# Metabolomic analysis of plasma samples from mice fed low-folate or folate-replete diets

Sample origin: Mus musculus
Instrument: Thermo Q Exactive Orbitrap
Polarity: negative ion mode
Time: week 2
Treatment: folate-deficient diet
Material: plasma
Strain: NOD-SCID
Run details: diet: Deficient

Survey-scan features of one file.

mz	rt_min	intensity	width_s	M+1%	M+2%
296.039	10.37	7.5e4	8	-	-
232.011	10.37	6.5e4	9	-	-
503.163	10.37	4.3e4	12	-	-
215.057	10.37	3.9e4	19	-	-
193.036	10.39	2.3e5	9	-	-
175.025	10.39	2.1e5	9	-	-
328.982	10.39	2.0e5	8	-	-
163.074	10.39	1.2e5	18	-	-
104.035	10.39	8.7e4	14	-	-
243.099	10.39	6.7e4	12	-	-
225.050	10.39	5.4e4	9	-	-
220.927	10.39	4.6e4	15	-	-
220.937	10.39	4.2e4	26	-	-
251.004	10.41	2.2e5	8	-	-
222.008	10.41	1.9e5	10	-	-
198.955	10.41	1.7e5	33	-	-
208.922	10.41	6.6e4	17	-	-
327.985	10.41	6.5e4	7	-	-
250.008	10.41	6.0e4	8	-	-
325.114	10.41	5.7e4	12	-	-
406.959	10.41	4.7e4	8	-	-
398.973	10.41	4.1e4	7	-	-
396.866	10.41	3.9e4	26	-	-
154.063	10.43	3.4e5	19	8	-
258.039	10.43	7.8e4	10	-	-
327.033	10.43	4.6e4	10	-	-
194.906	10.45	1.9e5	19	-	-
208.935	10.45	1.7e5	13	-	-
177.041	10.45	1.1e5	24	-	-
156.944	10.45	1.0e5	20	-	-
233.925	10.45	9.9e4	15	-	-
210.932	10.45	6.5e4	13	-	-
288.910	10.45	4.1e4	12	-	-
293.892	10.45	3.8e4	14	-	-
173.958	10.47	2.5e5	15	16	-
174.955	10.47	1.6e5	15	-	-
310.903	10.47	1.3e5	13	-	-
260.024	10.47	8.9e4	13	-	-
276.932	10.47	8.2e4	27	-	-
298.914	10.47	7.7e4	24	-	-
234.922	10.47	6.4e4	15	-	-
116.929	10.47	6.0e4	30	-	-
197.958	10.47	4.7e4	33	-	-
336.899	10.49	1.7e5	27	-	-
162.961	10.49	1.0e5	21	-	-
286.912	10.49	8.7e4	13	-	-
228.932	10.49	5.3e4	19	-	-
320.896	10.49	4.3e4	21	-	-
114.902	10.49	4.1e4	23	-	-
140.978	10.49	4.1e4	24	-	-
328.926	10.49	3.8e4	20	-	-
172.026	10.49	3.7e4	26	-	-
80.965	10.51	3.1e5	43	-	-
85.030	10.51	2.5e5	21	-	-
205.833	10.51	2.1e5	189	-	-
292.892	10.51	1.9e5	14	-	-
155.947	10.51	1.2e5	17	-	-
284.974	10.51	1.0e5	15	-	-
100.986	10.51	8.4e4	91	-	-
520.940	10.51	8.0e4	13	-	-
122.968	10.51	7.7e4	26	-	-
364.986	10.51	6.9e4	14	-	-
188.987	10.51	6.7e4	14	-	-
358.881	10.51	6.2e4	17	-	-
188.940	10.51	5.9e4	25	-	-
280.903	10.51	5.7e4	20	-	-
406.903	10.51	5.1e4	24	-	-
209.031	10.53	3.6e5	17	8	-
390.982	10.53	3.1e5	17	17	-
258.921	10.53	2.3e5	27	-	-
442.963	10.53	2.2e5	14	20	13
253.050	10.53	1.4e5	10	-	-
194.940	10.53	9.9e4	23	-	-
231.051	10.53	9.8e4	10	-	-
468.960	10.53	9.1e4	17	-	-
389.986	10.53	7.8e4	17	-	-
408.993	10.53	7.1e4	11	-	-
206.047	10.53	5.5e4	25	-	-
460.974	10.53	5.4e4	14	-	-
180.959	10.53	4.8e4	21	-	-
217.072	10.53	3.9e4	29	-	-
111.009	10.55	2.9e5	24	-	-
83.014	10.55	9.6e4	13	-	-
134.973	10.55	7.6e4	19	-	-
152.981	10.55	5.5e4	17	-	-
130.999	10.55	4.8e4	13	-	-
99.009	10.57	2.2e5	24	-	-
337.899	10.57	4.4e4	27	-	-
313.005	10.57	3.7e4	21	-	-
260.126	10.59	2.6e5	11	12	-
307.152	10.59	1.1e5	12	-	-
255.060	10.59	8.5e4	10	-	-
282.108	10.59	6.3e4	12	-	-
215.068	10.59	3.7e4	7	-	-
203.835	10.61	1.9e5	161	-	-
335.903	10.61	5.4e4	25	-	-
300.992	10.61	4.9e4	13	-	-
260.999	10.63	3.3e5	12	-	-
269.013	10.63	1.8e5	11	-	-
120.013	10.63	1.6e5	13	-	-
124.020	10.63	9.4e4	13	-	-
207.831	10.63	8.1e4	111	-	-
249.027	10.63	6.8e4	14	-	-
294.994	10.63	6.6e4	24	-	-
257.925	10.63	6.6e4	30	-	-
151.985	10.63	4.6e4	13	-	-
259.921	10.63	4.2e4	27	-	-
243.024	10.65	2.9e5	15	-	-
140.012	10.65	2.3e5	12	-	-
145.008	10.65	1.1e5	6	-	-
145.006	10.65	4.1e4	9	-	-
166.997	10.67	3.1e5	9	-	-
105.038	10.67	1.3e5	11	-	-
206.989	10.67	1.1e5	9	-	-
265.006	10.67	6.9e4	14	-	-
410.970	10.67	4.9e4	6	-	-
100.041	10.67	4.9e4	45	-	-
244.911	10.67	4.3e4	9	-	-
396.958	10.69	1.8e5	11	19	-
326.966	10.69	8.8e4	11	-	-
332.993	10.69	8.4e4	7	-	-
313.018	10.69	8.3e4	7	-	-
182.971	10.69	5.1e4	8	-	-
266.999	10.69	3.7e4	8	-	-
344.977	10.71	4.1e5	9	13	8
150.031	10.71	3.3e5	11	-	-
242.913	10.71	7.0e4	9	-	-
474.935	10.71	5.6e4	12	-	-
318.980	10.71	4.4e4	11	-	-
422.954	10.73	1.4e5	11	21	-
343.980	10.73	1.1e5	11	-	-
296.123	10.73	7.7e4	10	-	-
500.931	10.73	4.6e4	11	-	-
286.956	10.73	4.1e4	5	-	-
274.141	10.75	4.3e5	11	12	-
260.089	10.75	2.0e5	11	-	-
264.973	10.75	8.8e4	6	-	-
404.944	10.75	4.6e4	11	-	-
224.916	10.75	3.8e4	6	-	-
236.930	10.77	2.7e5	6	-	-
229.012	10.77	1.5e5	19	-	-
372.972	10.77	1.5e5	6	-	-
239.035	10.77	1.5e5	10	-	-
296.897	10.77	1.4e5	6	-	-
201.052	10.77	1.3e5	8	-	-
335.063	10.77	1.0e5	7	-	-
338.888	10.77	9.2e4	7	-	-
450.949	10.77	5.8e4	5	-	-
219.063	10.77	5.6e4	7	-	-
158.944	10.77	5.2e4	8	-	-
210.008	10.77	5.0e4	8	-	-
166.018	10.77	5.0e4	7	-	-
323.063	10.77	3.9e4	17	-	-
192.920	10.77	3.6e4	6	-	-
312.892	10.79	4.5e5	6	-	-
284.948	10.79	2.4e5	6	-	-
330.902	10.79	1.6e5	6	-	-
390.869	10.79	1.1e5	6	-	-
294.881	10.79	1.1e5	6	-	-
261.029	10.79	9.5e4	9	-	-
372.859	10.79	6.8e4	6	-	-
408.880	10.79	6.6e4	5	-	-
313.891	10.79	5.7e4	5	-	-
314.958	10.79	4.1e4	8	-	-
259.013	10.81	2.7e5	11	-	-
374.848	10.81	2.3e5	14	-	-
330.954	10.81	1.3e5	7	-	-
238.919	10.81	1.3e5	7	-	-
178.952	10.81	1.2e5	11	-	-
114.936	10.81	1.2e5	226	-	-
298.886	10.81	9.6e4	5	-	-
220.908	10.81	9.5e4	7	-	-
298.025	10.81	6.5e4	14	-	-
372.118	10.81	4.5e4	6	-	-
242.992	10.81	3.9e4	5	-	-
193.036	10.83	3.6e5	19	-	-
288.997	10.83	9.2e4	9	-	-
454.814	10.83	7.1e4	14	-	-
307.008	10.83	6.1e4	8	-	-
410.920	10.83	4.8e4	6	-	-
436.804	10.83	4.8e4	15	-	-
160.941	10.83	3.6e4	14	-	-
296.983	10.83	3.6e4	11	-	-
133.014	10.85	4.3e5	4	-	-
139.007	10.85	3.2e5	30	-	-
333.060	10.85	1.9e5	11	13	-
103.004	10.85	1.3e5	11	-	-
335.880	10.85	8.1e4	13	-	-
318.885	10.85	6.6e4	9	-	-
238.900	10.85	5.6e4	33	-	-
224.024	10.85	5.1e4	20	-	-
136.992	10.85	4.8e4	17	-	-
302.052	10.85	4.0e4	20	-	-
394.847	10.87	4.0e5	15	-	-
296.870	10.87	3.1e5	31	-	-
534.805	10.87	1.8e5	15	-	-
259.023	10.87	1.6e5	20	-	-
196.895	10.87	1.3e5	17	-	-
330.880	10.87	8.1e4	19	-	-
135.945	10.87	7.4e4	14	-	-
